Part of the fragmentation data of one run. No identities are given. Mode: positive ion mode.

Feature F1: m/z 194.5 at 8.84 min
88.3:12 130.4:5 160.8:9 161.6:66 162.8:4 166.9:8 175.8:15 176.7:3 179.4:100

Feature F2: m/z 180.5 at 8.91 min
104.7:10 105.5:8 122.7:23 134.6:7 135.5:5 147.2:3 148.6:43 149.6:31 152.4:5 162.7:100 166.6:41

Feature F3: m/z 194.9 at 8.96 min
88.7:4 90.3:4 132.8:3 134.8:5 158.9:3 159.5:3 161.6:84 162.6:56 176.6:13 179.5:100 180.6:36 192.0:7 194.8:14

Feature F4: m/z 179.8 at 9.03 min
147.5:14 149.4:69 151.9:21 160.5:20 162.6:61 165.6:100 169.5:6

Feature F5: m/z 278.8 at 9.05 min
116.5:14 148.9:94 166.8:53 203.8:47 204.5:100 212.6:7 215.9:7 246.0:12 250.4:29 262.7:5 264.2:6 279.1:5

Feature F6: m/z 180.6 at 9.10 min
104.9:9 105.6:4 106.2:5 120.8:12 134.8:5 139.0:5 144.6:6 147.8:29 148.7:43 149.4:18 152.7:18 162.7:100 165.9:32 166.7:6 180.8:49

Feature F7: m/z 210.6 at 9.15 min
122.6:4 148.8:100 149.5:8 164.8:13 166.7:11 174.9:9 177.5:67 181.5:6 182.7:14 192.8:27 195.2:21 196.5:13 206.7:8 210.8:61

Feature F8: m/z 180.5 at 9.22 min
104.2:7 122.7:5 134.6:11 145.0:3 148.7:22 149.8:9 161.7:12 162.6:100 165.5:15

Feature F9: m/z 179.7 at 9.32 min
103.7:13 105.0:60 105.6:30 119.5:33 132.7:28 133.8:26 147.2:85 148.0:7 149.4:99 151.6:19 161.7:51 162.5:98 164.2:27 165.5:29 168.7:19 179.7:100

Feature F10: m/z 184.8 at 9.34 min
92.9:16 96.8:32 106.7:12 128.9:11 138.9:26 148.9:46 152.5:89 154.8:4 155.7:96 157.0:14 165.6:16 166.7:100 170.5:13 184.7:79

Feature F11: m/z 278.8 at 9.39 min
88.7:5 148.9:32 149.6:6 166.5:33 204.5:100 260.8:3 263.6:6

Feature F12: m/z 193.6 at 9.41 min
148.5:4 161.0:5 161.7:54 164.6:9 174.8:10 179.5:100 193.7:10

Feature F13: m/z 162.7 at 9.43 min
88.0:7 88.6:3 94.9:6 102.4:11 104.5:4 106.6:52 112.6:10 115.6:6 116.8:6 118.2:8 130.0:22 130.7:34 132.5:3 134.5:7 140.1:3 145.1:6 148.5:34 162.7:100

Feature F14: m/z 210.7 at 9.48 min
80.7:10 126.5:4 148.7:100 154.5:13 164.8:9 177.7:5 182.7:15 184.2:4 192.0:37 192.9:56 195.3:65 210.8:64

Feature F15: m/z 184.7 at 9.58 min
70.4:7 96.7:15 115.9:14 126.5:24 128.4:12 134.6:8 138.5:11 144.5:14 152.6:22 154.9:5 155.7:63 156.5:7 166.6:100 184.8:16

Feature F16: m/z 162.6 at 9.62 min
88.5:19 100.4:19 104.8:16 106.7:26 117.0:3 118.7:18 126.7:5 129.6:7 130.6:5 131.8:5 133.9:3 144.6:38 145.2:8 147.5:6 148.5:42 162.8:100

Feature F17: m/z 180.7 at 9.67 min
104.7:38 117.7:4 122.8:12 134.6:11 138.9:13 144.5:12 147.0:31 147.7:5 148.6:55 150.6:8 162.7:100 163.7:11 165.7:18 166.4:14 168.9:10 177.7:8 179.0:7 180.9:35

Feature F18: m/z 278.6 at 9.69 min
108.1:24 148.9:100 162.6:13 166.7:70 181.0:14 190.6:8 198.3:7 202.7:23 204.5:92 234.5:18 242.6:23 245.6:39 249.2:17 251.0:9 260.6:57 263.0:10 263.8:30 278.7:30

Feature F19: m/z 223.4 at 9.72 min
78.3:15 96.9:9 120.6:15 137.7:12 147.6:35 160.5:37 164.6:5 176.5:100 177.6:64 187.7:26 190.7:8 195.3:11 202.7:9 205.2:6 206.8:8 208.8:24 209.8:14

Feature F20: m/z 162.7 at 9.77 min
88.6:51 98.7:2 99.3:8 100.2:9 104.8:24 106.6:61 111.7:7 116.5:3 118.6:50 129.6:2 130.7:41 131.5:14 144.4:31 148.0:20 148.6:43 152.8:4 162.7:100

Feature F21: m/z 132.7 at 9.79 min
84.7:7 85.7:72 86.4:5 88.6:35 89.8:5 100.7:32 101.8:4 110.1:23 113.9:18 114.8:13 118.5:100

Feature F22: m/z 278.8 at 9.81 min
148.7:26 165.4:5 166.5:37 168.9:16 204.5:100 212.4:8 232.6:8 261.0:6 264.0:29 264.9:14 271.9:9 276.3:7 278.6:5

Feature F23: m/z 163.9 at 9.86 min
89.4:13 92.4:3 105.6:4 106.4:39 116.1:4 117.5:11 119.6:13 131.5:54 132.6:14 133.4:68 136.7:9 145.6:8 146.6:5 149.5:100 150.5:21 163.6:65

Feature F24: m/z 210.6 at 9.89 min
111.0:6 122.7:15 148.8:100 164.7:12 166.9:27 174.8:5 177.6:28 183.0:8 191.7:13 192.7:24 195.1:17 195.7:7 196.5:4 210.8:37

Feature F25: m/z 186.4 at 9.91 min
112.4:8 114.7:7 123.0:9 144.0:9 146.7:12 147.9:3 150.2:14 150.9:3 153.6:53 154.5:39 156.6:12 168.5:100 171.5:38 172.5:14 176.0:12

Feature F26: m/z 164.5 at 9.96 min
104.7:25 106.7:8 107.5:8 118.7:7 120.7:5 122.7:13 131.5:49 132.7:81 133.4:40 134.4:6 148.7:18 149.5:80 150.5:100 164.8:27

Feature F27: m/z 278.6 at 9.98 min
166.7:56 204.6:100 231.4:8 262.5:6 264.5:55 278.7:5

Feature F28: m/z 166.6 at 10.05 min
104.7:56 106.3:25 119.9:54 120.8:65 122.5:11 124.4:14 131.0:7 133.5:4 134.6:81 148.8:66 150.8:15 152.4:100 166.8:19

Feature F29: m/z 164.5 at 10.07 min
89.8:8 102.9:20 104.7:19 106.9:10 117.4:6 120.6:22 131.7:63 132.6:100 133.6:35 134.7:17 136.9:13 138.8:8 145.6:13 146.7:7 149.5:81 150.4:72 164.5:47

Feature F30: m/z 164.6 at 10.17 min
102.8:5 103.9:7 104.8:7 117.7:22 132.0:35 132.7:81 133.6:34 136.8:5 146.7:6 149.3:27 150.5:100 164.8:53

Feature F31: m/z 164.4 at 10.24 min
89.7:5 104.7:32 106.4:15 117.5:16 119.4:8 120.7:12 122.8:5 131.5:17 132.6:64 133.5:23 136.9:4 146.2:27 147.0:6 148.5:5 149.4:68 150.5:100 164.7:44

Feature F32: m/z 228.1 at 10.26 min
173.8:7 182.7:34 183.7:10 210.2:21 210.9:33 228.4:100

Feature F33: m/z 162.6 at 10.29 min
72.8:10 88.4:6 100.2:9 104.7:13 106.7:42 116.6:5 118.5:17 130.7:17 131.7:8 134.7:8 144.8:27 148.3:24 162.8:100

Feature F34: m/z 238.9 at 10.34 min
96.7:4 122.4:9 162.8:100 192.4:4 196.8:5 220.7:34 221.8:14 224.2:19 227.4:6 238.8:9

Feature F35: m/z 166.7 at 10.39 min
82.5:5 84.7:6 104.8:31 108.8:16 120.0:3 128.5:9 131.4:6 133.7:15 134.4:44 138.7:10 148.6:92 152.6:100 166.7:37

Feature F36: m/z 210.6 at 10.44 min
97.0:6 104.4:13 122.3:9 148.7:100 149.9:4 154.6:11 177.6:39 192.4:27 193.0:6 193.7:18 195.3:20 196.3:6 210.9:33

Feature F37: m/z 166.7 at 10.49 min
80.8:12 92.7:11 110.6:11 119.9:36 120.6:7 122.6:5 133.8:14 134.6:95 138.6:21 140.4:5 147.7:25 148.7:100 151.6:16 152.5:94 166.8:77

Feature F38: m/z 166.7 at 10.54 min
106.3:13 119.9:74 120.7:59 122.7:18 134.6:87 147.2:8 148.6:100 149.8:7 151.5:29 152.4:89 166.6:24

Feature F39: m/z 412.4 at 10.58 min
264.6:31 338.5:11 375.5:68 383.2:40 384.0:9 391.0:100 398.2:44

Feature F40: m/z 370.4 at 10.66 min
184.0:30 259.1:9 284.8:12 294.4:7 310.9:4 324.5:4 330.6:17 341.7:9 353.6:30 354.8:100

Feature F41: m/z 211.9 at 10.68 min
96.5:20 134.8:21 148.8:100 149.5:3 154.4:29 166.8:71 175.0:9 179.4:90 192.6:67 193.7:93 194.7:70 210.0:7 211.9:19

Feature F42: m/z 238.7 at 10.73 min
84.8:9 108.7:7 114.7:6 162.7:100 182.3:12 191.8:11 202.6:10 206.8:6 219.6:14 220.8:22 223.5:15 231.2:13 235.7:15 238.9:4

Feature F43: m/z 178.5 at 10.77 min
72.7:12 104.8:100 107.0:12 132.7:11 147.0:23 149.4:87 150.8:14 163.5:16 164.5:24 178.5:53

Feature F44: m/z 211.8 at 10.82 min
92.7:21 141.6:25 148.7:79 149.9:100 151.1:18 167.0:87 173.6:20 176.5:32 178.4:35 194.4:27 212.0:20

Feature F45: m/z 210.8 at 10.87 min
94.7:5 110.6:5 131.3:7 138.6:4 148.9:100 150.5:19 164.6:5 165.6:11 167.0:3 174.6:10 175.6:4 181.5:3 182.7:9 192.3:22 193.6:5 211.0:65

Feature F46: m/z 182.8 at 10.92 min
126.6:12 154.6:100 182.7:17

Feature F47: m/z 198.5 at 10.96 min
68.8:16 110.2:18 135.8:27 138.8:9 151.7:17 152.5:25 162.8:14 166.6:29 172.6:19 180.4:100 182.5:41 183.8:48 198.9:18

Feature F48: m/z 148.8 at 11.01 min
104.6:4 106.6:3 111.8:4 116.5:100 120.7:5 130.0:5 130.8:13 134.4:29 138.4:6 148.8:25

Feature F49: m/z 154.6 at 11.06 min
80.7:10 84.8:10 94.6:15 98.6:18 108.8:43 112.6:11 122.5:16 126.7:100 135.3:6 136.7:72 139.2:34 140.1:9 140.8:3 154.8:20

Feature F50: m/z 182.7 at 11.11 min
126.6:14 154.6:100 182.7:20

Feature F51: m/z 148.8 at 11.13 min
116.6:83 120.6:4 130.2:4 132.7:6 133.7:9 134.4:100 148.8:61

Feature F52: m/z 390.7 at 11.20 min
148.8:100 163.1:3 166.6:46 260.0:9 260.7:3 278.6:74

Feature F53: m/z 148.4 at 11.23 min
115.8:10 116.5:100 117.9:18 120.6:21 125.4:36 129.2:4 129.9:27 130.8:20 132.8:18 133.6:8 134.4:40 138.5:27

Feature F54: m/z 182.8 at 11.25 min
126.6:14 154.6:100 182.7:15

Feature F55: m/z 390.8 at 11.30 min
112.5:4 148.8:100 165.8:5 166.7:58 259.7:4 260.5:18 278.6:76

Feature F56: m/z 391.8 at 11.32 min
112.6:4 148.9:100 166.6:38 167.8:5 259.3:5 260.4:37 278.7:97 279.7:7 373.8:3 392.1:4

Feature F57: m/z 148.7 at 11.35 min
73.1:4 116.5:100 120.7:10 130.7:10 133.6:6 134.3:20 148.8:77

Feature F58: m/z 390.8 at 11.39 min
112.0:3 148.2:3 148.8:100 166.1:6 166.7:54 259.4:5 260.2:24 278.6:84

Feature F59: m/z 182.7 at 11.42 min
126.6:17 154.6:100 182.7:18

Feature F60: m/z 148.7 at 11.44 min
102.4:7 111.4:7 112.6:4 116.5:100 120.7:11 129.8:11 130.7:8 133.7:4 134.4:45 149.0:61

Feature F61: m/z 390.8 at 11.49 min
112.3:5 148.8:100 166.6:52 259.7:8 260.5:7 277.8:5 278.6:65

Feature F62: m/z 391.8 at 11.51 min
112.5:5 148.8:91 149.9:5 166.6:52 259.4:11 260.4:33 278.6:100

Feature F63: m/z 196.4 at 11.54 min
163.0:9 163.6:100 164.7:4 178.0:3 178.8:3 181.0:15 181.6:57

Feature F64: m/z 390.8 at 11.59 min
112.7:5 148.9:100 166.0:4 166.6:44 259.7:4 260.4:20 278.6:80

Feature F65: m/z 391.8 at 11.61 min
112.4:4 148.8:100 149.9:5 166.7:49 260.4:46 277.8:9 278.7:87 279.6:5

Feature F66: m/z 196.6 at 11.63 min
104.7:7 112.9:15 160.4:6 163.6:100 164.6:12 175.9:4 177.7:5 178.8:13 180.6:18 181.5:40 196.9:25

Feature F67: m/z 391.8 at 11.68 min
112.5:5 148.9:93 166.7:48 259.2:3 260.4:38 278.6:100

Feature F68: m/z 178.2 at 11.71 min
94.5:11 104.3:100 114.6:17 129.1:15 131.7:64 135.0:9 141.6:14 146.5:4 147.5:13 160.5:73 163.5:32 164.8:7 177.8:35

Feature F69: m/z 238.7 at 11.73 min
98.4:8 118.7:20 162.8:100 189.5:5 206.6:6 217.1:4 220.7:9 223.7:3 224.8:9 225.8:3 238.9:10

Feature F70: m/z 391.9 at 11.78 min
112.6:4 148.9:83 166.7:36 260.4:32 278.6:100 279.7:5

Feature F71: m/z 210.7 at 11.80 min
108.8:7 148.8:100 150.1:6 163.8:7 164.8:14 166.7:30 174.8:4 175.5:9 177.3:9 178.2:5 183.0:6 191.7:3 192.7:25 209.2:11 210.8:33

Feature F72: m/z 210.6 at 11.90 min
111.5:9 132.7:41 135.8:5 140.4:12 146.7:9 148.8:100 164.8:7 177.6:19 182.8:19 193.0:72 195.0:26 196.3:14 211.0:15

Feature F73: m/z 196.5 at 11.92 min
160.7:5 163.6:100 168.8:3 178.8:18 181.3:24 182.3:4 188.4:4 196.8:8

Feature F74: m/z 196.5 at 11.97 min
96.9:8 112.8:9 126.7:5 136.9:5 152.5:4 163.6:100 164.5:15 167.8:5 178.6:19 181.5:55 182.5:7 194.5:3 196.8:32

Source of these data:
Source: Pseudomonas aeruginosa
MS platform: LCQ Advantage
Preparation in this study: Culture extracts fractionated into seven fractions (A-G), each run in triplicate; LC-MS/MS on an LCQ Advantage ion trap.
Sample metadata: strain: PA14; treatment: untreated
Study: Biofilm inhibitor taurolithocholic acid alters colony morphology, specialized metabolism, and virulence of Pseudomonas aeruginosa
MassIVE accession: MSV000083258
